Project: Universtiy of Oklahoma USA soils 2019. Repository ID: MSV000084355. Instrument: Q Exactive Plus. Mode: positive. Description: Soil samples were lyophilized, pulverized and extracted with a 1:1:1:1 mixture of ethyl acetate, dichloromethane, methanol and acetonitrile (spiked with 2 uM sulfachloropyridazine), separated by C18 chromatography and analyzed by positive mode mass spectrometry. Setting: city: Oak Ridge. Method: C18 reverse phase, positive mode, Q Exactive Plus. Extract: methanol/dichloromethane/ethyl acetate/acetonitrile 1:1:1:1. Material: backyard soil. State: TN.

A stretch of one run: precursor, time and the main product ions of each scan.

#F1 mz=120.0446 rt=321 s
Intense, over 25%:
102.092
Moderate, 5 to 25%:
120.045

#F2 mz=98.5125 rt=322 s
Intense, over 25%:
56.965

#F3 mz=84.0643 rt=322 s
Intense, over 25%:
56.050
Moderate, 5 to 25%:
72.076

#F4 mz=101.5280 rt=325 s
Intense, over 25%:
56.965,79.018
Moderate, 5 to 25%:
70.013,88.024

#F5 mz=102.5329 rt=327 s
Intense, over 25%:
56.965,79.018
Moderate, 5 to 25%:
70.013,88.024

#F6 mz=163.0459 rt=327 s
Intense, over 25%:
140.030,163.046
Moderate, 5 to 25%:
80.945,84.960,105.034,116.966,122.019,139.982
Faint, up to 5%:
138.034

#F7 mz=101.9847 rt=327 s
Intense, over 25%:
56.965,79.018
Moderate, 5 to 25%:
70.013,88.024

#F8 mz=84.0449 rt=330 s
Intense, over 25%:
84.045
Moderate, 5 to 25%:
56.050

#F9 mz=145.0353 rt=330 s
Intense, over 25%:
122.019
Moderate, 5 to 25%:
78.998,97.008,121.966,145.035

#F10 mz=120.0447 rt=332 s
Intense, over 25%:
102.092
Moderate, 5 to 25%:
54.084,65.910,120.045

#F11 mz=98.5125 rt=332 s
Intense, over 25%:
56.965

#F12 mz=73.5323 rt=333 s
Intense, over 25%:
56.050,57.034,70.257
Moderate, 5 to 25%:
53.895

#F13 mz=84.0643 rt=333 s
Intense, over 25%:
56.050
Moderate, 5 to 25%:
57.071

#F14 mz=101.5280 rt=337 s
Intense, over 25%:
56.965,79.018
Moderate, 5 to 25%:
70.013,88.024

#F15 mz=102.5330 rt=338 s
Intense, over 25%:
56.965,79.018
Moderate, 5 to 25%:
70.013,88.024

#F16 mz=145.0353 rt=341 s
Intense, over 25%:
122.019
Moderate, 5 to 25%:
78.998,97.008,121.966,145.035
Faint, up to 5%:
104.009

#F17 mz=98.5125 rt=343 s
Intense, over 25%:
56.965

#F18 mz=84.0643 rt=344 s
Intense, over 25%:
56.050
Moderate, 5 to 25%:
72.075

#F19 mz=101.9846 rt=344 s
Intense, over 25%:
56.965,79.018
Moderate, 5 to 25%:
70.013,88.024

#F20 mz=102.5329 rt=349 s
Intense, over 25%:
56.965,79.018
Moderate, 5 to 25%:
70.013,88.024

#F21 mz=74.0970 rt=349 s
Intense, over 25%:
74.097
Moderate, 5 to 25%:
56.050,57.034
Faint, up to 5%:
57.045,57.070,71.465

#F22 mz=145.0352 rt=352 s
Intense, over 25%:
122.019
Moderate, 5 to 25%:
78.998,97.008,121.966,145.035

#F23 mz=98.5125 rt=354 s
Intense, over 25%:
56.965

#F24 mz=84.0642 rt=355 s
Intense, over 25%:
56.050

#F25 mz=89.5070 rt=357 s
Intense, over 25%:
61.029,72.081
Moderate, 5 to 25%:
72.045,87.005

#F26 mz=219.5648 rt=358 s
Intense, over 25%:
105.034,197.012
Moderate, 5 to 25%:
56.965,95.049,106.037,163.027,179.001,215.022
Faint, up to 5%:
53.039

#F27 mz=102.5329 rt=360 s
Intense, over 25%:
56.965,79.018
Moderate, 5 to 25%:
70.013,88.023

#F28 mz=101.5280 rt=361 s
Intense, over 25%:
56.965,79.018
Moderate, 5 to 25%:
70.013,88.023

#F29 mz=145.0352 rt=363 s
Intense, over 25%:
122.019
Moderate, 5 to 25%:
62.930,78.997,97.008,121.966,145.035
Faint, up to 5%:
104.009

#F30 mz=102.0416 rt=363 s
Intense, over 25%:
56.965,79.018
Moderate, 5 to 25%:
70.013,88.023
